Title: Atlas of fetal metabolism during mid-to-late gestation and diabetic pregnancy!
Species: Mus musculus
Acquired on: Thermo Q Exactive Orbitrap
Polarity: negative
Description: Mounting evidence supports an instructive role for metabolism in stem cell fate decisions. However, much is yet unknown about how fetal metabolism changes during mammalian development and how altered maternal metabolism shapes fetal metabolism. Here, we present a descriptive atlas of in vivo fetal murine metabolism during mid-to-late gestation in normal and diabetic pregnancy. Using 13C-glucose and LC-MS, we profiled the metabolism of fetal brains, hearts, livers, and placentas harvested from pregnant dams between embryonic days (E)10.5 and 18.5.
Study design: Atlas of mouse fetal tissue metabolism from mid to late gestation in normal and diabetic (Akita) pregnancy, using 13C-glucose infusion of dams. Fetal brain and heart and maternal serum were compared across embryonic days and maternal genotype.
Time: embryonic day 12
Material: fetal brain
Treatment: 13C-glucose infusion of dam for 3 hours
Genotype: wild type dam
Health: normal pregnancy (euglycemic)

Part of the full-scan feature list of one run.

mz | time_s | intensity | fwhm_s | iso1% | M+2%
230.9979 | 644 | 2.3e5 | 23 | 23 | 23
176.0175 | 644 | 1.5e5 | 20 | - | -
85.0277 | 644 | 1.4e5 | 27 | - | -
113.0136 | 644 | 1.3e5 | 27 | - | -
131.0241 | 644 | 1.1e5 | 20 | - | -
293.9954 | 644 | 1.1e5 | 27 | 18 | 91
177.0210 | 644 | 6.0e4 | 20 | - | -
217.0140 | 644 | 5.7e4 | 20 | - | -
114.0169 | 644 | 3.4e4 | 30 | - | -
371.9719 | 644 | 3.3e4 | 27 | - | -
696.9530 | 644 | 2.5e4 | 14 | - | -
136.0134 | 644 | 2.2e4 | 20 | - | -
358.9575 | 644 | 1.9e4 | 13 | - | -
178.0241 | 644 | 1.8e4 | 17 | - | -
215.9976 | 644 | 1.8e4 | 14 | - | -
228.9737 | 644 | 1.6e4 | 30 | - | -
694.0450 | 644 | 1.4e4 | 17 | - | -
264.1589 | 644 | 1.3e4 | 472 | - | -
169.1213 | 644 | 1.3e4 | 197 | - | -
172.1402 | 644 | 1.2e4 | 20 | - | -
529.9175 | 644 | 9.8e3 | 24 | - | -
190.9886 | 647 | 2.2e5 | 34 | - | -
191.0444 | 647 | 1.7e5 | 30 | - | -
191.0269 | 647 | 1.5e5 | 27 | 22 | -
87.0068 | 647 | 1.4e5 | 34 | - | -
372.9681 | 647 | 1.2e5 | 27 | 27 | 21
212.9997 | 647 | 1.2e5 | 27 | 25 | 40
191.0064 | 647 | 6.9e4 | 30 | - | -
604.0657 | 647 | 5.5e4 | 20 | 47 | -
190.9486 | 647 | 5.2e4 | 30 | - | -
366.0241 | 647 | 5.0e4 | 17 | - | -
192.9955 | 647 | 5.0e4 | 30 | - | -
190.9997 | 647 | 4.8e4 | 20 | - | -
192.0303 | 647 | 4.7e4 | 27 | - | -
252.9799 | 647 | 4.2e4 | 27 | - | -
191.0319 | 647 | 4.1e4 | 30 | - | -
300.9484 | 647 | 3.1e4 | 24 | - | -
310.9647 | 647 | 3.0e4 | 27 | - | -
246.9753 | 647 | 2.7e4 | 23 | - | -
405.0249 | 647 | 2.4e4 | 17 | - | -
126.9868 | 647 | 2.4e4 | 20 | - | -
184.9512 | 647 | 2.2e4 | 144 | - | -
606.0724 | 647 | 2.1e4 | 14 | - | -
463.9962 | 647 | 2.1e4 | 20 | - | -
405.0132 | 647 | 1.8e4 | 14 | - | -
193.9980 | 647 | 1.5e4 | 20 | - | -
192.0925 | 647 | 1.5e4 | 23 | - | -
610.0858 | 647 | 1.4e4 | 14 | - | -
308.9763 | 647 | 1.4e4 | 27 | - | -
157.0599 | 647 | 1.3e4 | 466 | - | -
127.0494 | 647 | 1.3e4 | 445 | - | -
262.0551 | 650 | 9.0e4 | 20 | - | -
190.9826 | 650 | 5.8e4 | 20 | - | -
168.9890 | 650 | 5.5e4 | 31 | - | -
191.0399 | 650 | 4.1e4 | 17 | - | -
234.9819 | 650 | 3.6e4 | 41 | - | -
310.9762 | 650 | 3.3e4 | 27 | - | -
88.0101 | 650 | 3.2e4 | 30 | - | -
169.4907 | 650 | 2.3e4 | 24 | - | -
154.9637 | 650 | 1.8e4 | 17 | - | -
160.0232 | 650 | 1.4e4 | 143 | - | -
143.0106 | 650 | 1.3e4 | 218 | - | -
345.0065 | 654 | 1.6e5 | 27 | - | -
191.0491 | 654 | 1.0e5 | 20 | - | -
191.9916 | 654 | 5.4e4 | 24 | - | -
504.4404 | 654 | 3.2e4 | 14 | - | -
209.0078 | 654 | 3.1e4 | 17 | - | -
171.9988 | 654 | 2.3e4 | 34 | - | -
244.0447 | 654 | 1.8e4 | 24 | - | -
190.9782 | 654 | 1.7e4 | 24 | - | -
170.4938 | 654 | 1.7e4 | 24 | - | -
332.9458 | 654 | 1.6e4 | 34 | - | -
341.9965 | 657 | 1.4e5 | 27 | 24 | 18
264.9735 | 657 | 1.0e5 | 24 | 25 | -
402.0083 | 657 | 8.8e4 | 24 | - | -
175.0229 | 657 | 7.8e4 | 24 | - | -
252.4670 | 657 | 5.0e4 | 24 | - | -
521.9533 | 657 | 4.5e4 | 20 | - | -
493.4497 | 657 | 3.6e4 | 20 | - | -
486.9902 | 657 | 2.5e4 | 20 | - | -
272.9709 | 657 | 2.5e4 | 20 | - | -
623.8997 | 657 | 1.9e4 | 20 | - | -
366.9884 | 657 | 1.9e4 | 27 | - | -
492.9585 | 657 | 1.9e4 | 17 | - | -
169.9922 | 657 | 1.7e4 | 24 | - | -
252.9728 | 657 | 1.6e4 | 20 | - | -
601.9183 | 657 | 1.5e4 | 20 | - | -
259.0209 | 657 | 1.5e4 | 24 | - | -
363.9785 | 657 | 1.4e4 | 34 | - | -
458.9449 | 657 | 1.3e4 | 45 | - | -
537.9310 | 657 | 1.2e4 | 13 | - | -
436.9625 | 657 | 1.2e4 | 17 | - | -
260.4734 | 660 | 9.9e4 | 24 | 24 | -
525.9224 | 660 | 5.7e4 | 24 | - | -
360.9685 | 660 | 5.5e4 | 55 | 29 | 25
183.0025 | 660 | 5.3e4 | 20 | - | -
139.0130 | 660 | 4.7e4 | 20 | - | -
300.4563 | 660 | 3.9e4 | 27 | - | -
579.9505 | 660 | 2.9e4 | 20 | - | -
176.9341 | 660 | 2.7e4 | 121 | - | -
205.0330 | 660 | 2.4e4 | 24 | - | -
601.9325 | 660 | 1.9e4 | 14 | - | -
128.0698 | 660 | 1.7e4 | 42 | - | -
249.1435 | 660 | 1.6e4 | 17 | - | -
261.4715 | 660 | 1.4e4 | 13 | - | -
110.0341 | 660 | 1.0e4 | 21 | - | -
228.2032 | 660 | 1.0e4 | 428 | - | -
83.9924 | 660 | 1.0e4 | 77 | - | -
402.0534 | 664 | 6.6e4 | 14 | - | -
286.0663 | 664 | 6.3e4 | 17 | - | -
326.0584 | 664 | 6.3e4 | 17 | - | -
130.0309 | 664 | 2.8e4 | 14 | - | -
189.1230 | 664 | 2.5e4 | 21 | - | -
213.1840 | 664 | 1.3e4 | 100 | - | -
547.9065 | 664 | 1.1e4 | 24 | - | -
304.0591 | 667 | 7.2e4 | 21 | - | -
182.9789 | 667 | 3.0e4 | 24 | - | -
248.0216 | 667 | 2.3e4 | 31 | - | -
348.0401 | 667 | 2.2e4 | 14 | - | -
368.9969 | 667 | 1.5e4 | 35 | - | -
254.9114 | 667 | 1.5e4 | 84 | - | -
549.9352 | 667 | 1.2e4 | 70 | - | -
183.1008 | 667 | 1.1e4 | 104 | - | -
422.0849 | 671 | 9.4e4 | 17 | 23 | 11
116.9811 | 671 | 4.9e4 | 28 | - | -
251.0397 | 671 | 2.7e4 | 21 | - | -
189.0717 | 671 | 1.6e4 | 28 | - | -
182.9489 | 671 | 1.6e4 | 80 | - | -
246.9600 | 671 | 1.4e4 | 495 | - | -
131.0807 | 674 | 1.2e5 | 24 | - | -
190.9871 | 674 | 5.0e4 | 17 | - | -
464.0946 | 674 | 4.5e4 | 17 | 43 | -
216.9266 | 674 | 3.8e4 | 94 | - | -
467.1050 | 674 | 3.5e4 | 17 | - | -
161.0071 | 674 | 2.3e4 | 17 | - | -
126.0290 | 674 | 1.4e4 | 170 | - | -
432.9678 | 674 | 1.3e4 | 14 | - | -
198.9158 | 674 | 1.1e4 | 87 | - | -
247.9618 | 678 | 4.8e4 | 17 | - | -
149.9847 | 678 | 2.0e4 | 14 | - | -
386.0310 | 678 | 1.5e4 | 25 | - | -
205.0491 | 678 | 9.7e3 | 14 | - | -
185.0435 | 678 | 9.5e3 | 73 | - | -
182.9293 | 681 | 2.9e4 | 49 | - | -
183.0288 | 681 | 2.9e4 | 52 | - | -
238.9087 | 681 | 1.7e4 | 42 | - | -
260.8906 | 681 | 1.4e4 | 70 | - | -
197.0076 | 681 | 1.3e4 | 14 | - | -
238.8684 | 685 | 1.7e5 | 25 | - | -
237.8694 | 685 | 1.6e5 | 28 | - | -
234.8704 | 685 | 1.5e5 | 25 | - | -
239.8697 | 685 | 9.6e4 | 25 | - | -
242.8711 | 685 | 9.4e4 | 28 | - | -
236.8687 | 685 | 8.7e4 | 28 | - | -
162.8915 | 685 | 5.5e4 | 28 | - | -
160.8907 | 685 | 4.3e4 | 28 | - | -
159.8920 | 685 | 4.1e4 | 28 | - | -
156.8929 | 685 | 3.9e4 | 28 | - | -
318.8461 | 685 | 3.0e4 | 21 | - | -
161.8921 | 685 | 2.5e4 | 28 | - | -
158.8911 | 685 | 2.4e4 | 28 | - | -
164.8935 | 685 | 2.2e4 | 28 | - | -
316.8455 | 685 | 2.2e4 | 21 | - | -
315.8465 | 685 | 1.8e4 | 21 | - | -
184.9362 | 685 | 1.3e4 | 73 | - | -
312.8472 | 685 | 1.3e4 | 18 | - | -
241.8685 | 685 | 1.2e4 | 21 | - | -
302.0498 | 688 | 2.4e4 | 18 | - | -
314.8457 | 688 | 1.0e4 | 14 | - | -
156.0031 | 692 | 2.3e4 | 18 | - | -
585.0434 | 695 | 1.2e5 | 21 | 19 | -
582.0333 | 695 | 9.5e4 | 21 | 38 | -
601.0065 | 695 | 7.6e4 | 18 | 27 | -
218.0288 | 695 | 6.9e4 | 18 | - | -
174.9450 | 695 | 6.3e4 | 97 | - | -
289.0082 | 695 | 3.8e4 | 21 | - | -
584.0399 | 695 | 3.7e4 | 21 | - | -
622.9885 | 695 | 2.3e4 | 21 | - | -
187.1185 | 695 | 2.1e4 | 28 | - | -
113.0225 | 695 | 1.6e4 | 359 | - | -
220.0354 | 695 | 1.6e4 | 14 | - | -
174.0387 | 695 | 1.5e4 | 79 | - | -
698.9817 | 695 | 1.2e4 | 14 | - | -
607.0265 | 695 | 1.2e4 | 14 | - | -
148.0596 | 695 | 9.5e3 | 90 | - | -
313.0022 | 695 | 9.4e3 | 70 | - | -
497.0622 | 699 | 2.0e4 | 14 | - | -
252.9227 | 699 | 2.0e4 | 59 | - | -
581.9067 | 699 | 1.2e4 | 28 | - | -
166.0126 | 699 | 1.2e4 | 14 | - | -
443.0174 | 699 | 9.4e3 | 14 | - | -
271.4712 | 702 | 1.4e5 | 28 | 30 | -
233.0286 | 702 | 7.3e4 | 18 | - | -
524.9894 | 702 | 3.5e4 | 28 | - | -
145.0123 | 702 | 3.0e4 | 21 | - | -
526.9965 | 702 | 2.9e4 | 28 | - | -
236.0386 | 702 | 2.7e4 | 14 | - | -
235.0353 | 702 | 2.6e4 | 18 | - | -
559.9259 | 702 | 2.1e4 | 24 | - | -
525.9928 | 702 | 2.0e4 | 21 | - | -
641.9243 | 702 | 1.7e4 | 28 | - | -
548.9647 | 702 | 1.7e4 | 28 | - | -
272.4695 | 702 | 1.6e4 | 35 | - | -
663.9071 | 702 | 1.5e4 | 31 | - | -
587.9119 | 702 | 1.4e4 | 31 | - | -
272.9763 | 702 | 1.2e4 | 14 | - | -
362.0485 | 702 | 1.2e4 | 14 | - | -
565.9287 | 706 | 5.3e4 | 32 | 37 | 21
159.1120 | 706 | 4.4e4 | 28 | - | -
279.0710 | 706 | 1.4e4 | 21 | - | -
274.8706 | 706 | 1.2e4 | 18 | - | -
199.1043 | 706 | 1.1e4 | 18 | - | -
171.0280 | 709 | 6.5e4 | 21 | - | -
173.0347 | 709 | 4.1e4 | 21 | - | -
196.8931 | 709 | 3.8e4 | 42 | - | -
127.0382 | 709 | 1.8e4 | 32 | - | -
172.0312 | 709 | 1.8e4 | 21 | - | -
116.9221 | 709 | 1.4e4 | 25 | - | -
143.9137 | 713 | 1.6e5 | 52 | - | -
140.9808 | 713 | 2.0e4 | 18 | - | -
144.9139 | 713 | 1.8e4 | 49 | - | -
166.0756 | 713 | 9.9e3 | 70 | - | -
216.8520 | 716 | 2.8e4 | 32 | - | -
273.8894 | 716 | 1.7e4 | 45 | - | -
187.9035 | 716 | 1.2e4 | 91 | - | -
141.9193 | 716 | 9.7e3 | 45 | - | -
323.1439 | 720 | 1.5e5 | 28 | 12 | -
196.9016 | 720 | 6.9e4 | 48 | - | -
350.8584 | 720 | 3.0e4 | 42 | - | -
316.8881 | 720 | 2.4e4 | 75 | - | -
485.1958 | 720 | 2.3e4 | 28 | - | -
138.9086 | 720 | 2.1e4 | 38 | - | -
264.9068 | 720 | 1.8e4 | 63 | - | -
116.9224 | 720 | 1.6e4 | 28 | - | -
258.8900 | 720 | 1.4e4 | 60 | - | -
171.9584 | 720 | 1.2e4 | 63 | - | -
236.9198 | 720 | 1.0e4 | 60 | - | -
194.9116 | 720 | 9.8e3 | 25 | - | -
114.9322 | 723 | 1.1e5 | 45 | - | -
192.9096 | 723 | 9.6e4 | 48 | - | -
156.9412 | 723 | 8.3e4 | 80 | - | -
273.8815 | 723 | 5.4e4 | 45 | - | -
224.9139 | 723 | 4.6e4 | 80 | - | -
250.9461 | 723 | 4.2e4 | 80 | - | -
290.8921 | 723 | 3.7e4 | 38 | - | -
99.9239 | 723 | 2.8e4 | 52 | - | -
246.9282 | 723 | 2.8e4 | 63 | - | -
345.1257 | 723 | 2.6e4 | 24 | - | -
268.0696 | 723 | 2.4e4 | 77 | - | -
192.9177 | 723 | 2.4e4 | 84 | - | -
196.9269 | 723 | 2.1e4 | 84 | - | -
182.9963 | 723 | 2.0e4 | 111 | - | -
194.8746 | 723 | 1.8e4 | 35 | - | -
134.8928 | 723 | 1.7e4 | 58 | - | -
174.9159 | 723 | 1.4e4 | 80 | - | -
307.9933 | 723 | 1.4e4 | 67 | - | -
294.9021 | 723 | 1.3e4 | 60 | - | -
176.8936 | 723 | 1.3e4 | 42 | - | -
242.9121 | 723 | 1.2e4 | 60 | - | -
270.8869 | 723 | 1.1e4 | 31 | - | -
367.1075 | 723 | 1.1e4 | 14 | - | -
189.9567 | 723 | 1.1e4 | 28 | - | -
166.0292 | 723 | 1.0e4 | 127 | - | -
122.9657 | 727 | 1.4e5 | 90 | - | -
188.9375 | 727 | 9.4e4 | 77 | - | -
140.9637 | 727 | 9.3e4 | 77 | 12 | 14
158.9421 | 727 | 7.1e4 | 87 | - | -
118.9250 | 727 | 6.6e4 | 45 | - | -
180.9562 | 727 | 5.3e4 | 70 | - | -
228.9302 | 727 | 5.0e4 | 70 | - | -
222.9134 | 727 | 4.5e4 | 70 | - | -
176.9403 | 727 | 4.1e4 | 77 | - | -
136.9477 | 727 | 3.8e4 | 87 | - | -
235.9519 | 727 | 3.5e4 | 42 | - | -
138.9396 | 727 | 2.9e4 | 80 | - | -
286.0114 | 727 | 2.9e4 | 87 | - | -
254.9175 | 727 | 2.5e4 | 70 | - | -
290.0275 | 727 | 2.5e4 | 77 | - | -
274.8790 | 727 | 2.1e4 | 48 | - | -
312.0092 | 727 | 2.1e4 | 73 | - | -
134.9712 | 727 | 1.8e4 | 73 | - | -
158.9740 | 727 | 1.8e4 | 70 | - | -
116.9311 | 727 | 1.8e4 | 38 | - | -
244.9041 | 727 | 1.6e4 | 70 | - | -
148.9600 | 727 | 1.4e4 | 60 | - | -
280.9028 | 727 | 1.2e4 | 28 | - | -
167.9424 | 727 | 1.2e4 | 77 | - | -
240.8881 | 727 | 1.2e4 | 70 | - | -
282.9046 | 727 | 1.1e4 | 60 | - | -
320.8932 | 727 | 1.1e4 | 56 | - | -
312.9005 | 727 | 1.1e4 | 32 | - | -
290.0147 | 727 | 1.1e4 | 53 | - | -
368.8684 | 727 | 9.8e3 | 28 | - | -
250.0350 | 730 | 6.2e4 | 87 | - | -
140.9762 | 730 | 5.9e4 | 80 | - | -
204.9113 | 730 | 3.6e4 | 80 | - | -
206.9480 | 730 | 3.4e4 | 77 | - | -
116.9402 | 730 | 2.4e4 | 45 | - | -
194.9503 | 730 | 1.9e4 | 56 | - | -
272.0170 | 730 | 1.8e4 | 73 | - | -
156.9192 | 730 | 1.7e4 | 38 | - | -
194.9332 | 730 | 1.4e4 | 38 | - | -
314.8845 | 730 | 1.4e4 | 38 | - | -
132.9824 | 730 | 1.3e4 | 67 | - | -
162.9587 | 730 | 1.3e4 | 17 | - | -
200.9403 | 730 | 1.2e4 | 66 | - | -
215.0455 | 730 | 1.2e4 | 84 | - | -
210.0027 | 734 | 3.6e4 | 17 | - | -
112.0022 | 734 | 2.6e4 | 24 | - | -
298.9117 | 734 | 2.5e4 | 45 | - | -
183.9870 | 734 | 1.5e4 | 17 | - | -
194.9384 | 734 | 1.4e4 | 70 | - | -
166.0126 | 734 | 1.3e4 | 14 | - | -
154.9579 | 734 | 1.0e4 | 70 | - | -
182.9544 | 737 | 6.1e4 | 164 | - | -
154.9454 | 737 | 5.8e4 | 28 | - | -
232.9230 | 737 | 4.5e4 | 38 | - | -
173.9557 | 737 | 3.8e4 | 42 | - | -
309.0512 | 737 | 3.1e4 | 17 | - | -
276.9304 | 737 | 2.4e4 | 154 | - | -
357.0249 | 737 | 2.3e4 | 14 | - | -
265.0436 | 737 | 2.2e4 | 23 | - | -
293.1742 | 737 | 1.9e4 | 524 | - | -
185.0888 | 741 | 1.9e5 | 20 | - | -
265.0555 | 741 | 1.9e5 | 17 | - | -
313.1839 | 741 | 1.6e5 | 14 | 11 | -
203.0868 | 741 | 1.2e5 | 33 | - | -
219.0646 | 741 | 7.4e4 | 26 | - | -
251.0608 | 741 | 5.1e4 | 17 | - | -
287.0373 | 741 | 5.0e4 | 20 | - | -
291.0534 | 741 | 4.8e4 | 14 | - | -
285.0363 | 741 | 4.4e4 | 20 | - | -
269.0715 | 741 | 4.4e4 | 17 | - | -
243.0796 | 741 | 4.2e4 | 20 | - | -
241.0845 | 741 | 3.7e4 | 10 | - | -
334.1398 | 741 | 3.3e4 | 20 | - | -
356.1840 | 741 | 2.9e4 | 14 | - | -
371.1739 | 741 | 2.9e4 | 13 | - | -
174.9528 | 741 | 2.5e4 | 38 | - | -
269.0592 | 741 | 2.3e4 | 26 | - | -
139.0051 | 741 | 2.1e4 | 380 | - | -
385.0138 | 741 | 2.1e4 | 17 | - | -
243.0734 | 741 | 2.0e4 | 20 | - | -
205.0846 | 741 | 2.0e4 | 23 | - | -
135.0279 | 741 | 1.7e4 | 101 | - | -
343.0612 | 741 | 1.7e4 | 14 | - | -
281.0205 | 741 | 1.6e4 | 30 | - | -
328.0144 | 741 | 1.4e4 | 35 | - | -
301.0636 | 741 | 1.3e4 | 13 | - | -
226.1068 | 741 | 1.3e4 | 87 | - | -
145.0852 | 741 | 1.2e4 | 34 | - | -
269.0220 | 741 | 1.2e4 | 28 | - | -
690.0546 | 741 | 1.2e4 | 17 | - | -
164.0334 | 741 | 1.1e4 | 27 | - | -
113.0338 | 741 | 1.1e4 | 84 | - | -
170.9950 | 744 | 1.4e5 | 83 | - | -
209.0073 | 744 | 1.3e5 | 20 | - | -
115.9188 | 744 | 1.0e5 | 17 | - | -
229.0788 | 744 | 8.0e4 | 20 | - | -
245.0219 | 744 | 7.5e4 | 17 | - | -
331.1816 | 744 | 5.6e4 | 20 | - | -
223.0863 | 744 | 4.1e4 | 36 | - | -
100.9318 | 744 | 2.7e4 | 14 | - | -
381.2008 | 744 | 2.6e4 | 122 | - | -
212.0871 | 744 | 2.3e4 | 36 | - | -
347.1589 | 744 | 2.2e4 | 13 | - | -
146.0934 | 744 | 2.1e4 | 13 | - | -
457.0174 | 744 | 1.7e4 | 26 | - | -
188.0911 | 744 | 1.7e4 | 70 | - | -
351.1809 | 744 | 1.6e4 | 20 | - | -
245.0529 | 744 | 1.5e4 | 13 | - | -
510.1127 | 747 | 5.2e4 | 23 | 31 | 34
510.1288 | 747 | 4.0e4 | 23 | - | -
483.9819 | 747 | 3.3e4 | 26 | - | -
575.1103 | 747 | 3.0e4 | 26 | - | -
184.0595 | 747 | 2.8e4 | 53 | - | -
526.0920 | 747 | 2.8e4 | 23 | - | -
532.1116 | 747 | 2.7e4 | 16 | - | -
233.1013 | 747 | 2.2e4 | 314 | - | -
156.0648 | 747 | 2.2e4 | 359 | - | -
170.0804 | 747 | 1.9e4 | 220 | - | -
361.1483 | 747 | 1.8e4 | 259 | - | -
188.9923 | 747 | 1.7e4 | 26 | - | -
199.0959 | 747 | 1.4e4 | 438 | - | -
240.1418 | 747 | 1.3e4 | 143 | - | -
201.0750 | 747 | 1.2e4 | 220 | - | -
364.0240 | 750 | 2.3e5 | 29 | - | -
194.0280 | 750 | 1.3e5 | 26 | - | -
488.1340 | 750 | 7.8e4 | 23 | 33 | -
490.1219 | 750 | 7.0e4 | 16 | - | -
553.1295 | 750 | 5.0e4 | 26 | - | -
461.9860 | 750 | 4.1e4 | 29 | - | -
504.1115 | 750 | 3.9e4 | 19 | - | -
195.0315 | 750 | 3.7e4 | 33 | - | -
379.9990 | 750 | 3.5e4 | 26 | - | -
225.9977 | 750 | 3.0e4 | 20 | - | -
346.0562 | 750 | 2.7e4 | 19 | - | -
441.9665 | 750 | 2.0e4 | 23 | - | -
441.9947 | 750 | 1.8e4 | 16 | - | -
75.5126 | 750 | 1.8e4 | 13 | - | -
